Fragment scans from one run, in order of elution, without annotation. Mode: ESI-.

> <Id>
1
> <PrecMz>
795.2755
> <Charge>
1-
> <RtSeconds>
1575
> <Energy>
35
m/z|relative abundance
397.2254|1.00
477.3708|0.14
762.7668|0.05
776.9692|0.04
709.2031|0.04
363.4071|0.03

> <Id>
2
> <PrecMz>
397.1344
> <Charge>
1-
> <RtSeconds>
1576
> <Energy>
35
m/z|relative abundance
379.1565|1.00
221.1576|0.81
337.1850|0.63
175.0186|0.35
335.1382|0.33
380.2212|0.30
338.2830|0.26
113.0226|0.23
222.1381|0.21
156.9749|0.21
160.9308|0.21
336.1555|0.12
361.2894|0.08
129.0007|0.07
279.1718|0.07
321.6555|0.06
176.0171|0.05
291.2409|0.04
114.0974|0.04
172.9393|0.03

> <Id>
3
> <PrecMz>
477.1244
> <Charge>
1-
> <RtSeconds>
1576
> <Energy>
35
m/z|relative abundance
337.1320|1.00
277.1728|0.48
459.2191|0.44
319.1761|0.34
217.0267|0.30
417.2863|0.21
175.0750|0.20
301.1350|0.18
157.0433|0.14
287.1519|0.13
338.1252|0.11
160.9315|0.11
460.2317|0.08
427.1412|0.07
283.2424|0.07
445.1619|0.07
142.9500|0.06
201.0760|0.06
139.0179|0.06
415.3094|0.05
259.1031|0.05
418.3230|0.05
180.9892|0.04
278.0664|0.04
171.1053|0.04
275.1081|0.03
320.1246|0.03
141.0680|0.03

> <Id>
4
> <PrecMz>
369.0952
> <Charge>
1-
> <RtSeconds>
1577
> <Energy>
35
m/z|relative abundance
207.0017|1.00
162.9858|0.15
161.1124|0.07

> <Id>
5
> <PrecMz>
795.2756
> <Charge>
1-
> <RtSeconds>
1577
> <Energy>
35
m/z|relative abundance
397.1956|1.00
751.2984|0.10
540.1905|0.05
477.3220|0.04
700.3521|0.04

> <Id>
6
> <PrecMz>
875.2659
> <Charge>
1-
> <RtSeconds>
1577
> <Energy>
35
m/z|relative abundance
477.3011|1.00
397.0533|0.17
759.4732|0.09
733.6279|0.08
505.5291|0.05
376.2170|0.03

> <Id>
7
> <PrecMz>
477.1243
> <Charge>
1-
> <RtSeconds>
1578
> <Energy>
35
m/z|relative abundance
337.1487|1.00
277.1135|0.53
459.2183|0.50
319.2033|0.31
217.1418|0.25
174.9198|0.22
417.2262|0.20
301.1245|0.20
157.0425|0.19
160.9958|0.12
287.1506|0.12
139.0386|0.10
415.2353|0.09
338.2306|0.08
427.2620|0.08
460.2516|0.07
283.1589|0.07
259.1945|0.06
445.2509|0.06
201.1314|0.06
278.0432|0.05
441.2434|0.05
199.0247|0.05
143.0209|0.04
275.1707|0.04
193.0616|0.04
219.0749|0.04
180.9447|0.04
418.3045|0.03
202.7967|0.03

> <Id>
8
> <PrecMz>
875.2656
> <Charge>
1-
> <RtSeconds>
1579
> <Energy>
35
m/z|relative abundance
477.2314|1.00
823.9459|0.26
830.8892|0.16
457.3558|0.12
755.1497|0.11
829.6554|0.08
860.1307|0.08
592.3687|0.06
737.1951|0.06
629.2394|0.05
399.1031|0.04
839.6214|0.03

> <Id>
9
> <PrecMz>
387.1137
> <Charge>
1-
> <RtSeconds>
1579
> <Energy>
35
m/z|relative abundance
341.1441|1.00

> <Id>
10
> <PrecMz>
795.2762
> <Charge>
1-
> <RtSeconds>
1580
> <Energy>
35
m/z|relative abundance
397.3220|1.00
751.2192|0.28
477.2827|0.15
658.9795|0.15
483.8404|0.14
759.0651|0.12
400.4166|0.11
778.1921|0.09
733.0219|0.09
644.8604|0.08
777.3582|0.08
548.5276|0.08
309.1837|0.07
313.0162|0.06
485.3278|0.06
665.1140|0.05
379.2211|0.05
775.4489|0.04
607.3764|0.04
709.9144|0.03
530.8867|0.03

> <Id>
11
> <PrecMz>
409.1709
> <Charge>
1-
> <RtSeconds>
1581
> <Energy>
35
m/z|relative abundance
363.0971|1.00
178.8923|0.42
391.1682|0.07
279.1746|0.06
323.1564|0.04
241.0319|0.04
364.8871|0.04

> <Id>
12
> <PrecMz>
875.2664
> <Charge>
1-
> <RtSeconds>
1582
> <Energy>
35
m/z|relative abundance
477.2643|1.00
789.2361|0.67
856.9265|0.59
839.1149|0.34
775.5330|0.22
761.1721|0.19
777.1791|0.19
397.4632|0.18
828.3914|0.17
740.9901|0.15
854.9958|0.10
591.9570|0.07

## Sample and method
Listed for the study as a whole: Petroselinum crispum, blank sample
Acquired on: LTQ-FT (Thermo Fisher Scientific)
This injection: cultivar: Paramount; organism: Petroselinum crispum; tissue: root
Dataset: LC-MS analysis of parsley
